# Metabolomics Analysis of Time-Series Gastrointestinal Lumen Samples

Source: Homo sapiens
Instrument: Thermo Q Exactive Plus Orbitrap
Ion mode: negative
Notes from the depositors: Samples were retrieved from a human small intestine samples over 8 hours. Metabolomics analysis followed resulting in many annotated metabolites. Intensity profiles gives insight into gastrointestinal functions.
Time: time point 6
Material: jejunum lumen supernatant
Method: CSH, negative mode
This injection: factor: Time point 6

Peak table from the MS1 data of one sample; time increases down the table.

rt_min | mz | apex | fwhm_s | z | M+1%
9.08 | 159.101 | 6.6e4 | 23 | - | -
9.08 | 394.287 | 6.5e4 | 8 | - | -
9.08 | 129.091 | 6.5e4 | 9 | - | -
9.08 | 383.174 | 6.5e4 | 9 | - | -
9.08 | 212.041 | 1.2e5 | 5 | - | -
9.08 | 212.109 | 8.8e4 | 4 | - | -
9.08 | 427.017 | 7.3e4 | 11 | - | -
9.09 | 135.034 | 2.8e5 | 6 | - | -
9.09 | 137.026 | 2.7e5 | 5 | - | -
9.09 | 418.912 | 1.3e5 | 4 | - | -
9.09 | 270.974 | 1.2e5 | 3 | - | -
9.09 | 332.995 | 1.2e5 | 4 | - | -
9.09 | 146.023 | 1.1e5 | 6 | - | -
9.10 | 116.971 | 2.8e5 | 15 | - | -
9.10 | 220.019 | 1.7e5 | 3 | - | -
9.10 | 156.942 | 1.3e5 | 4 | - | -
9.10 | 820.641 | 1.3e5 | 4 | - | -
9.10 | 159.977 | 8.5e4 | 10 | - | -
9.10 | 292.945 | 7.4e4 | 3 | - | -
9.10 | 215.081 | 7.0e4 | 3 | - | -
9.10 | 166.982 | 6.8e4 | 7 | - | -
9.10 | 157.010 | 1.0e5 | 13 | - | -
9.11 | 212.927 | 2.8e5 | 2 | - | -
9.12 | 135.034 | 2.1e5 | 5 | - | -
9.12 | 186.112 | 1.5e5 | 3 | - | -
9.12 | 370.243 | 7.0e4 | 20 | - | -
9.13 | 210.930 | 1.9e5 | 2 | - | -
9.13 | 196.024 | 1.2e5 | 5 | - | -
9.13 | 255.153 | 6.2e4 | 6 | - | -
9.13 | 426.981 | 2.2e5 | 5 | - | -
9.13 | 322.893 | 1.3e5 | 6 | - | -
9.14 | 297.997 | 6.9e4 | 6 | - | -
9.15 | 192.957 | 1.3e5 | 6 | - | -
9.15 | 465.325 | 6.3e4 | 5 | - | -
9.16 | 363.256 | 6.7e4 | 13 | - | -
9.16 | 388.029 | 6.7e4 | 2 | - | -
9.16 | 240.944 | 1.8e5 | 6 | - | -
9.17 | 213.089 | 1.5e5 | 4 | - | -
9.18 | 137.026 | 1.7e5 | 3 | - | -
9.18 | 218.962 | 7.0e4 | 5 | - | -
9.18 | 141.045 | 2.1e5 | 13 | - | -
9.18 | 181.008 | 1.7e5 | 3 | - | -
9.19 | 211.226 | 2.3e5 | 2 | - | -
9.20 | 212.096 | 2.5e5 | 9 | - | -
9.20 | 212.099 | 1.7e5 | 8 | - | -
9.20 | 239.095 | 7.1e4 | 20 | - | -
9.21 | 482.332 | 1.3e5 | 3 | - | -
9.21 | 439.282 | 1.3e5 | 4 | - | -
9.21 | 577.413 | 1.3e5 | 6 | - | -
9.21 | 420.322 | 1.1e5 | 10 | - | -
9.21 | 450.314 | 7.3e4 | 9 | - | -
9.21 | 508.349 | 7.0e4 | 4 | - | -
9.21 | 158.970 | 6.2e4 | 3 | - | -
9.21 | 212.110 | 1.1e5 | 5 | - | -
9.22 | 278.938 | 6.4e4 | 14 | - | -
9.22 | 171.138 | 1.8e5 | 5 | - | -
9.23 | 211.227 | 2.8e5 | 7 | - | -
9.23 | 316.983 | 1.7e5 | 2 | - | -
9.24 | 314.927 | 2.8e5 | 26 | - | -
9.24 | 334.106 | 6.4e4 | 16 | - | -
9.25 | 418.966 | 7.5e4 | 24 | - | -
9.25 | 384.970 | 7.4e4 | 22 | - | -
9.25 | 160.972 | 7.2e4 | 2 | - | -
9.25 | 157.011 | 6.3e4 | 14 | - | -
9.25 | 146.964 | 6.3e4 | 14 | - | -
9.25 | 297.152 | 6.2e4 | 4 | - | -
9.25 | 440.948 | 1.1e5 | 7 | - | -
9.27 | 277.027 | 1.2e5 | 2 | - | -
9.27 | 292.010 | 7.3e4 | 3 | - | -
9.28 | 412.965 | 7.3e4 | 6 | - | -
9.28 | 234.981 | 6.5e4 | 4 | - | -
9.28 | 374.893 | 6.9e4 | 13 | - | -
9.29 | 135.034 | 2.9e5 | 13 | - | -
9.29 | 383.173 | 1.4e5 | 3 | - | -
9.29 | 482.985 | 7.5e4 | 8 | - | -
9.29 | 374.013 | 7.1e4 | 4 | - | -
9.30 | 795.593 | 6.2e4 | 5 | - | -
9.30 | 115.919 | 1.8e5 | 3 | - | -
9.31 | 212.096 | 2.7e5 | 9 | - | -
9.31 | 382.914 | 1.6e5 | 6 | - | -
9.31 | 270.974 | 1.2e5 | 7 | - | -
9.32 | 396.929 | 2.0e5 | 4 | - | -
9.32 | 486.899 | 1.3e5 | 14 | - | -
9.32 | 362.981 | 7.5e4 | 8 | - | -
9.32 | 277.027 | 1.7e5 | 3 | - | -
9.32 | 220.019 | 1.2e5 | 2 | - | -
9.32 | 213.015 | 7.0e4 | 20 | - | -
9.33 | 262.926 | 1.4e5 | 3 | - | -
9.34 | 213.134 | 1.7e5 | 13 | - | -
9.34 | 370.243 | 6.3e4 | 3 | - | -
9.35 | 215.009 | 1.7e5 | 4 | - | -
9.35 | 227.201 | 6.6e4 | 7 | - | -
9.35 | 212.103 | 1.8e5 | 3 | - | -
9.35 | 412.917 | 1.6e5 | 5 | - | -
9.35 | 394.287 | 1.5e5 | 3 | - | -
9.35 | 213.023 | 1.4e5 | 5 | - | -
9.35 | 126.091 | 1.3e5 | 3 | - | -
9.35 | 297.997 | 1.2e5 | 3 | - | -
9.35 | 300.008 | 6.6e4 | 6 | - | -
9.35 | 482.331 | 6.2e4 | 5 | - | -
9.36 | 212.927 | 3.1e5 | 3 | - | -
9.36 | 211.226 | 2.9e5 | 3 | - | -
9.36 | 218.962 | 7.2e4 | 12 | - | -
9.36 | 633.654 | 6.4e4 | 3 | - | -
9.37 | 212.055 | 4.1e5 | 8 | - | -
9.37 | 212.048 | 2.1e5 | 6 | - | -
9.37 | 494.919 | 1.6e5 | 4 | - | -
9.37 | 217.038 | 1.3e5 | 4 | - | -
9.37 | 322.893 | 1.1e5 | 5 | - | -
9.37 | 215.081 | 8.2e4 | 6 | - | -
9.37 | 334.949 | 7.1e4 | 3 | - | -
9.38 | 404.950 | 1.3e5 | 3 | - | -
9.38 | 138.018 | 6.8e4 | 16 | - | -
9.39 | 157.122 | 4.3e5 | 158 | - | -
9.39 | 450.314 | 1.2e5 | 19 | - | -
9.39 | 186.112 | 1.7e5 | 3 | - | -
9.39 | 129.054 | 1.2e5 | 4 | - | -
9.39 | 795.594 | 7.2e4 | 4 | - | -
9.39 | 455.249 | 7.0e4 | 3 | - | -
9.41 | 374.893 | 6.6e4 | 7 | - | -
9.41 | 508.348 | 6.4e4 | 13 | - | -
9.42 | 116.927 | 1.4e5 | 4 | - | -
9.42 | 302.088 | 6.9e4 | 3 | - | -
9.42 | 212.099 | 2.2e5 | 3 | - | -
9.42 | 246.980 | 6.9e4 | 10 | - | -
9.43 | 140.985 | 2.6e5 | 16 | - | -
9.43 | 256.956 | 6.8e4 | 16 | - | -
9.43 | 142.003 | 6.6e4 | 17 | - | -
9.44 | 226.090 | 1.8e5 | 3 | - | -
9.44 | 373.046 | 1.4e5 | 5 | - | -
9.44 | 294.178 | 7.8e4 | 5 | - | -
9.44 | 445.353 | 7.4e4 | 5 | - | -
9.44 | 215.081 | 1.2e5 | 10 | - | -
9.44 | 242.985 | 1.2e5 | 7 | - | -
9.44 | 508.984 | 7.6e4 | 12 | - | -
9.44 | 216.996 | 7.5e4 | 3 | - | -
9.44 | 795.594 | 6.3e4 | 2 | - | -
9.46 | 135.034 | 3.1e5 | 9 | - | -
9.46 | 508.935 | 1.4e5 | 5 | - | -
9.46 | 820.640 | 1.4e5 | 5 | - | -
9.46 | 232.964 | 7.7e4 | 6 | - | -
9.46 | 159.977 | 7.3e4 | 23 | - | -
9.47 | 176.982 | 2.5e5 | 8 | - | -
9.47 | 213.136 | 1.7e5 | 3 | - | -
9.47 | 322.893 | 7.2e4 | 8 | - | -
9.47 | 128.003 | 1.5e5 | 5 | - | -
9.47 | 158.970 | 6.2e4 | 5 | - | -
9.48 | 212.099 | 1.8e5 | 3 | - | -
9.48 | 278.938 | 1.5e5 | 7 | - | -
9.48 | 234.981 | 7.5e4 | 14 | - | -
9.48 | 213.015 | 6.4e4 | 9 | - | -
9.49 | 140.985 | 2.5e5 | 4 | - | -
9.49 | 445.220 | 1.6e5 | 5 | - | -
9.49 | 210.931 | 1.4e5 | 3 | - | -
9.49 | 405.303 | 1.3e5 | 3 | - | -
9.49 | 463.011 | 1.2e5 | 5 | - | -
9.49 | 232.978 | 1.7e5 | 3 | - | -
9.50 | 217.007 | 8.4e4 | 12 | - | -
9.51 | 277.027 | 1.7e5 | 4 | - | -
9.51 | 288.908 | 7.0e4 | 6 | - | -
9.51 | 418.912 | 1.2e5 | 5 | - | -
9.51 | 418.966 | 7.4e4 | 2 | - | -
9.52 | 619.460 | 1.8e5 | 2 | - | -
9.52 | 483.327 | 1.4e5 | 2 | - | -
9.52 | 388.028 | 1.3e5 | 4 | - | -
9.53 | 439.283 | 2.1e5 | 3 | - | -
9.53 | 363.256 | 6.8e4 | 16 | - | -
9.53 | 362.981 | 6.6e4 | 3 | - | -
9.54 | 139.005 | 3.9e5 | 7 | - | -
9.54 | 272.095 | 9.6e4 | 7 | - | -
9.54 | 370.243 | 7.4e4 | 10 | - | -
9.54 | 795.593 | 7.1e4 | 4 | - | -
9.54 | 537.015 | 6.5e4 | 9 | - | -
9.55 | 523.000 | 1.2e5 | 6 | - | -
9.55 | 226.054 | 6.5e4 | 7 | - | -
9.56 | 284.990 | 4.2e5 | 207 | - | -
9.56 | 143.020 | 2.9e5 | 45 | - | -
9.56 | 137.026 | 2.4e5 | 7 | - | -
9.56 | 412.965 | 1.1e5 | 4 | - | -
9.56 | 121.028 | 1.8e5 | 4 | - | -
9.57 | 160.972 | 6.8e4 | 8 | - | -
9.58 | 211.227 | 2.3e5 | 5 | - | -
9.58 | 420.322 | 1.2e5 | 19 | - | -
9.58 | 470.267 | 6.9e4 | 4 | - | -
9.58 | 166.031 | 4.2e5 | 96 | - | -
9.58 | 396.929 | 2.1e5 | 17 | - | -
9.58 | 176.982 | 1.8e5 | 3 | - | -
9.58 | 468.969 | 1.1e5 | 7 | - | -
9.58 | 266.963 | 7.7e4 | 9 | - | -
9.59 | 212.093 | 4.5e5 | 73 | - | -
9.60 | 141.022 | 2.0e5 | 8 | - | -
9.60 | 248.996 | 1.6e5 | 2 | - | -
9.61 | 211.066 | 6.8e4 | 3 | - | -
9.62 | 213.020 | 1.5e5 | 11 | - | -
9.63 | 212.099 | 2.3e5 | 5 | - | -
9.63 | 136.990 | 1.2e5 | 3 | - | -
9.63 | 212.927 | 2.8e5 | 5 | - | -
9.63 | 211.226 | 2.4e5 | 2 | - | -
9.63 | 233.154 | 1.3e5 | 3 | - | -
9.63 | 280.978 | 1.2e5 | 6 | - | -
